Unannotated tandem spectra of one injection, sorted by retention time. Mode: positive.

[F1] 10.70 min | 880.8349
strong (>30%): 578.5198 579.5230 580.5272 581.5309 605.5396 606.5428 607.5455
medium (5-30%): 577.5148 582.5449 604.5397 863.7844
weak (<5%): 583.5423

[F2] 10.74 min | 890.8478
strong (>30%): 591.5331 603.5339
medium (5-30%): 577.5184 589.5181 605.5484 617.5496 873.7885
weak (<5%): 593.5490

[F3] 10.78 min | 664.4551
strong (>30%): 369.3531
medium (5-30%): 647.5432 664.4527
weak (<5%): 229.1931 496.2874 608.3914

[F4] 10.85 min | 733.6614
strong (>30%): 59.0621 369.3492 733.6588
medium (5-30%): 135.1190 184.0739 185.0732 215.1769 217.1986 243.2048 247.2364 273.2537 368.1754 369.3705
weak (<5%): 161.1383 175.1482 247.2455 259.2464 287.2563

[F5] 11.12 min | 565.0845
strong (>30%): 371.0540
medium (5-30%): 195.0354 310.9943 329.0075 565.0865
weak (<5%): 268.9492

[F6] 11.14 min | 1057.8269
strong (>30%): 195.0355 1057.8380
weak (<5%): 116.9670 391.2822 912.7993 1041.0225

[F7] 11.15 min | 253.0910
strong (>30%): 59.0627 116.9681 195.0363
medium (5-30%): 134.9792 253.0897

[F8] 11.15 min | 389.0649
strong (>30%): 195.0359
medium (5-30%): 116.9684 371.0539 389.0656
weak (<5%): 134.9795

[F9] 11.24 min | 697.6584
strong (>30%): 397.3816 398.3849 697.6686
medium (5-30%): 59.0619 369.3484 582.5439
weak (<5%): 161.1318 286.2711

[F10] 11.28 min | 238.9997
strong (>30%): 116.9680 163.0765 196.0356 197.0442 238.9995
medium (5-30%): 59.0524 77.0406 88.9360 105.0330 117.9703 180.9793 195.0359 197.0358
weak (<5%): 89.0715 125.0647 133.0872 134.9737 193.1593 198.9900

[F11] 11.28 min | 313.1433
strong (>30%): 91.0550 149.0224 205.0842
medium (5-30%): 59.0635 121.0265 187.0300 226.9893 269.0367 313.1403
weak (<5%): 59.0733 105.0305 214.1563

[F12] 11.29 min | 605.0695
strong (>30%): 217.0182 411.0432
medium (5-30%): 605.0630
weak (<5%): 550.6364

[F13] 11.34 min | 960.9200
strong (>30%): 575.5024 577.5170 603.5331 661.6121 663.6276 687.6277
medium (5-30%): 605.5488 659.5974 689.6434 943.8642
weak (<5%): 631.5649 633.5815

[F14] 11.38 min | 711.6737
strong (>30%): 59.0633 711.6717
weak (<5%): 369.3526 370.3629

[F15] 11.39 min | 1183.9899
strong (>30%): 429.3730 1183.9926
medium (5-30%): 445.3669
weak (<5%): 430.3795

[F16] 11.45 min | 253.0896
strong (>30%): 59.0629 116.9681 195.0359
medium (5-30%): 134.9782 253.0887

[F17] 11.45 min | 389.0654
strong (>30%): 195.0362
medium (5-30%): 116.9679 371.0550 389.0655
weak (<5%): 134.9784

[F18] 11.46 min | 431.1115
strong (>30%): 195.0356 237.0827
medium (5-30%): 116.9680 431.1099
weak (<5%): 134.9766

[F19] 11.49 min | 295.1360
strong (>30%): 116.9681 195.0361 237.0832
medium (5-30%): 134.9783
weak (<5%): 295.1353

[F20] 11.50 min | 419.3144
strong (>30%): 149.0232 275.1805 314.9866 419.3127
medium (5-30%): 57.0751 59.0634 71.0878 85.1024 127.1503 167.0279 195.0326 217.0151 255.0028 293.1729 336.9699 340.9444 358.9608 402.3518
weak (<5%): 116.9644 384.3145 384.3311

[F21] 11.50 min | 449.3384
strong (>30%): 59.0623 449.3371
medium (5-30%): 116.9706 195.0371 196.0379
weak (<5%): 105.0780 238.9970 278.9708 287.0873 320.9934 381.3088 391.2082

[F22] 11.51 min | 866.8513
strong (>30%): 565.5549 593.5827 866.8439
medium (5-30%): 523.4726 551.5043 579.5344 621.6075 781.5574 808.5919 849.8431
weak (<5%): 849.7950

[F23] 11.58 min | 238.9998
strong (>30%): 163.0768 239.0002
medium (5-30%): 105.0330 116.9688 117.9707 180.9771 196.0386 197.0400
weak (<5%): 59.0522 77.0392 80.9475 88.9368 89.0579 92.9344 114.9491 117.0927 118.9776 119.0885 134.9785 135.9845 152.8909 160.9839 161.9777 193.1239 195.0332 197.1199 221.0602 221.1091

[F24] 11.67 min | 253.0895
strong (>30%): 59.0630 116.9683 195.0364
medium (5-30%): 134.9784 253.0898

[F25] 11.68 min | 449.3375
strong (>30%): 59.0629 449.3431
medium (5-30%): 195.0355 369.2973
weak (<5%): 196.0382 197.0378 232.9950 239.0039 255.1271 255.1361 288.9403 388.9926 391.2269 431.1145 432.2552

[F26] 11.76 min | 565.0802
strong (>30%): 371.0536
medium (5-30%): 195.0361 329.0080 565.0808
weak (<5%): 310.9953

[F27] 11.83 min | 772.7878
strong (>30%): 475.5234 755.7631 772.7892
medium (5-30%): 492.5502 643.6326
weak (<5%): 97.1029 111.1189 125.1331 184.0732 279.2319 293.2471 298.2785 517.4946

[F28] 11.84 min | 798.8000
strong (>30%): 217.0183 411.0454 605.0756 781.7736 798.8027
weak (<5%): 475.5189 501.5333 587.0588

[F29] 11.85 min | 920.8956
strong (>30%): 621.6141 647.6313 920.8939
medium (5-30%): 577.5142 619.6091 623.5792 649.6407 903.8713
weak (<5%): 635.5895 675.6552 835.6682

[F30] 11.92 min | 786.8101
strong (>30%): 184.0732 769.7755 786.8027
medium (5-30%): 489.5342
weak (<5%): 506.5747 517.5109 769.8277 784.0992

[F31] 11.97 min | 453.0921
strong (>30%): 259.0642
medium (5-30%): 217.0181 453.0941

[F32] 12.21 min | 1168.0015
strong (>30%): 429.3725 445.3668 1167.9956
weak (<5%): 503.4194

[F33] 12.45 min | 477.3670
strong (>30%): 59.0628 195.0339 477.3685
medium (5-30%): 201.0452 217.0173 223.0279 226.9892 239.0020 241.1073 259.0700 263.0284 268.9962 269.0339 283.1472 283.2234 296.0998 313.0265 326.9857 356.9315 356.9700 372.9841 416.9385 417.0485 417.0649 433.0800 442.3187 459.2017 460.2784

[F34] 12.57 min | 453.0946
strong (>30%): 217.0180 259.0646 453.0936

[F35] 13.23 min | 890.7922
strong (>30%): 890.7972
medium (5-30%): 805.5595 808.5836
weak (<5%): 59.0627 591.5104 591.5302 603.5343 625.5112 746.4820 749.5038 828.4252 832.5680 832.5989

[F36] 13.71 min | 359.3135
strong (>30%): 217.0166 239.0010 299.0113 341.3052 342.0983
medium (5-30%): 59.0620 195.0372 240.0000 267.2665 298.9594 317.0182 359.3100
weak (<5%): 91.0534 128.9563 196.9399 227.0644 229.0435 240.9819 254.9710 298.9031

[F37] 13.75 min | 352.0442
strong (>30%): 232.9829 293.0034
medium (5-30%): 59.0634 146.8729 148.8884 195.0378 250.9934 292.0238 311.0149 352.0448
weak (<5%): 237.0806 270.0027

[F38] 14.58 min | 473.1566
strong (>30%): 195.0359 237.0826
medium (5-30%): 116.9683 279.0918 473.1548

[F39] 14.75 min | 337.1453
strong (>30%): 59.0624 279.0923
medium (5-30%): 195.0381 201.0459 254.9780 277.0181 295.0403 337.1449
weak (<5%): 116.9688 143.1161 232.9695 276.9552

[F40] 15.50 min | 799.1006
strong (>30%): 217.0172 411.0444
medium (5-30%): 605.0733 799.1000
weak (<5%): 587.0631

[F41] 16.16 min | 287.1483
strong (>30%): 59.0627 113.0600 116.9691 270.2212 270.2801 287.1472
medium (5-30%): 69.0344 104.9927 106.9654 128.9506 139.0030 146.9131 150.9552 166.9626 166.9933 167.0175 184.1717 204.9580 209.0408 224.9789 226.9349 227.0233 227.0438 228.9075 228.9432 245.9803 252.2082 268.9059

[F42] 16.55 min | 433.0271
strong (>30%): 239.0002 433.0276
medium (5-30%): 186.9957 195.0355 196.0387 217.0195 238.0871 239.0877 268.9964 314.9897 345.0588 347.9650 372.9461
weak (<5%): 116.9704 221.0078 262.9796 263.0496 303.0116 373.0530 374.9953

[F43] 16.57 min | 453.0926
strong (>30%): 259.0654 453.0930
medium (5-30%): 217.0178

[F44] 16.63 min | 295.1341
strong (>30%): 116.9682 195.0362 237.0835
medium (5-30%): 134.9790

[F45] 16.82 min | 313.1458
strong (>30%): 91.0555 149.0237 313.1455
medium (5-30%): 59.0634 105.0294 205.0869 226.9890 269.0349 296.1934
weak (<5%): 62.9832 187.0307 239.0729 295.1994

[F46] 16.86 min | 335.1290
strong (>30%): 335.1263
medium (5-30%): 256.9669
weak (<5%): 59.0646 98.9753 104.9956 146.8728 148.8882 149.0233 164.9209 195.0417 216.9448 217.0171 232.9839 239.0044 248.9397 249.8993 250.9990 253.0249 274.9681 274.9845 275.0208 275.9799 290.9834 293.0096 317.0036 317.0284 317.1884 317.2426

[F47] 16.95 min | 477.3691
strong (>30%): 59.0625 195.0355 217.0205 220.9728 269.0358 283.1685 315.1648 356.9584 372.9935 416.9783 433.0339 460.2785
medium (5-30%): 116.9717 133.0818 226.9887 283.2258 330.9238 357.0158 372.9446 374.9258 374.9695 391.0005 417.0424 417.0568 417.1097 432.9638 433.0695 460.2950

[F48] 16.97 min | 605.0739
strong (>30%): 217.0184 411.0454
medium (5-30%): 605.0757

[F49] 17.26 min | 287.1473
strong (>30%): 59.0634 104.9948 107.9664 113.0614 116.9679 152.9514 166.9625 166.9860 167.0225 183.9870 184.1724 191.1071 213.0888 224.9927 226.9222 226.9758 227.0220 227.0439 252.2037 269.1541 270.1707 270.2200 270.2840
medium (5-30%): 146.9138 182.9668 183.0468 185.1163 199.1714

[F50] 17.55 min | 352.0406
strong (>30%): 232.9831 250.9925 293.0033
medium (5-30%): 146.8724 148.8890 232.9195 291.9528 292.0172 311.0163 352.0413
weak (<5%): 59.0630 231.9468

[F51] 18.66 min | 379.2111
strong (>30%): 214.9541 258.9619
medium (5-30%): 149.0234 154.9322 172.9434 196.9429 216.9496 232.9649 256.9647 257.0008 257.9681 274.9755 275.0107 318.9557 319.0030
weak (<5%): 98.9762 220.9429 260.9585 276.9562 276.9739 298.9537

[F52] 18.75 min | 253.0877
strong (>30%): 59.0630 116.9684 195.0365
medium (5-30%): 134.9788 253.0893

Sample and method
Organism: Homo sapiens
Run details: method: positive mode QTOF; material: fasted plasma; clinical group: bipolar disorder (type I)
Project: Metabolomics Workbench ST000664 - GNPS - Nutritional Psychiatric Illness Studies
